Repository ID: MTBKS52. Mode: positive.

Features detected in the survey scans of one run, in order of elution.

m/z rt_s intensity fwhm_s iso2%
460.212 78 6.5e1 5 -
514.137 78 6.2e1 3 -
152.057 79 5.9e1 4 -
143.034 79 2.1e1 5 -
276.123 79 1.9e1 4 -
485.125 79 5.8e1 2 -
136.061 79 5.0e1 3 -
219.092 79 3.7e1 5 -
112.052 79 3.5e1 2 -
146.094 80 7.3e1 2 -
124.041 80 5.1e1 4 -
338.103 80 3.6e1 4 -
503.215 80 3.5e1 4 -
115.044 80 3.3e1 4 -
338.113 80 3.2e1 4 -
104.110 81 7.3e1 7 -
129.020 81 7.3e1 11 -
165.057 81 4.0e1 4 -
391.978 81 2.1e1 5 -
141.962 81 2.1e1 9 -
102.095 81 1.5e1 4 -
185.013 82 7.6e1 5 -
247.051 82 1.8e1 4 -
393.984 83 2.8e1 8 -
134.043 84 2.2e1 4 -
102.059 84 1.8e1 5 -
175.024 84 2.6e1 3 -
104.107 85 4.8e1 7 -
335.965 85 1.8e1 4 -
419.964 85 2.8e1 5 -
492.184 85 1.8e1 5 -
111.005 85 1.8e1 4 -
115.042 86 2.1e1 7 -
165.059 87 4.8e1 3 -
113.963 87 1.6e1 4 -
308.101 87 3.2e1 4 -
431.970 88 2.1e1 4 -
147.076 88 1.6e1 4 -
451.997 88 2.5e1 6 -
118.089 88 1.7e1 7 -
141.021 89 4.6e1 3 -
143.037 89 4.4e1 8 -
113.027 89 7.5e1 4 -
165.054 89 5.6e1 4 -
222.064 89 4.6e1 3 -
125.027 89 4.5e1 4 -
227.021 89 3.4e1 3 -
589.074 89 3.0e1 6 -
123.010 89 2.5e1 3 -
485.033 89 1.8e1 5 -
440.986 90 6.9e1 5 -
423.027 90 2.1e1 4 -
147.031 90 7.9e1 4 -
439.997 90 6.3e1 3 -
148.062 90 5.9e1 12 -
189.125 90 3.8e1 4 -
435.983 90 2.3e1 3 -
436.984 90 1.7e1 5 -
338.097 91 6.4e1 5 -
175.029 91 6.4e1 5 -
187.110 91 3.0e1 6 -
364.051 91 2.1e1 3 -
673.192 91 7.9e1 4 -
409.029 91 5.5e1 5 -
248.035 91 2.8e1 3 -
406.151 92 4.3e1 5 -
210.062 92 1.6e1 4 -
337.595 92 8.0e1 4 -
115.041 94 2.0e1 3 -
381.086 95 7.6e1 6 -
102.091 96 1.8e1 5 -
104.110 97 2.8e1 5 -
275.997 97 2.5e1 5 -
158.966 99 3.2e1 10 -
170.086 99 1.8e1 7 -
365.122 99 1.6e1 4 -
124.050 99 1.6e1 5 -
104.108 100 2.3e1 9 -
166.065 100 3.7e1 4 -
348.079 101 1.5e1 4 -
128.955 104 2.6e1 6 -
124.047 104 2.2e1 8 -
127.041 104 1.8e1 6 -
141.962 104 4.5e1 22 -
136.072 104 2.3e1 4 -
166.061 105 3.3e1 6 -
143.962 107 1.5e1 9 -
696.090 108 5.4e1 3 -
645.178 108 5.4e1 4 -
538.135 108 4.1e1 3 -
337.094 108 2.4e1 3 -
121.068 108 2.1e1 9 -
278.576 108 2.0e1 3 -
385.092 109 5.3e1 3 -
130.970 109 2.2e1 6 -
190.073 109 2.1e1 4 -
688.128 109 1.6e1 3 -
229.160 111 7.9e1 7 -
594.176 111 2.4e1 6 -
166.064 112 6.9e1 6 -
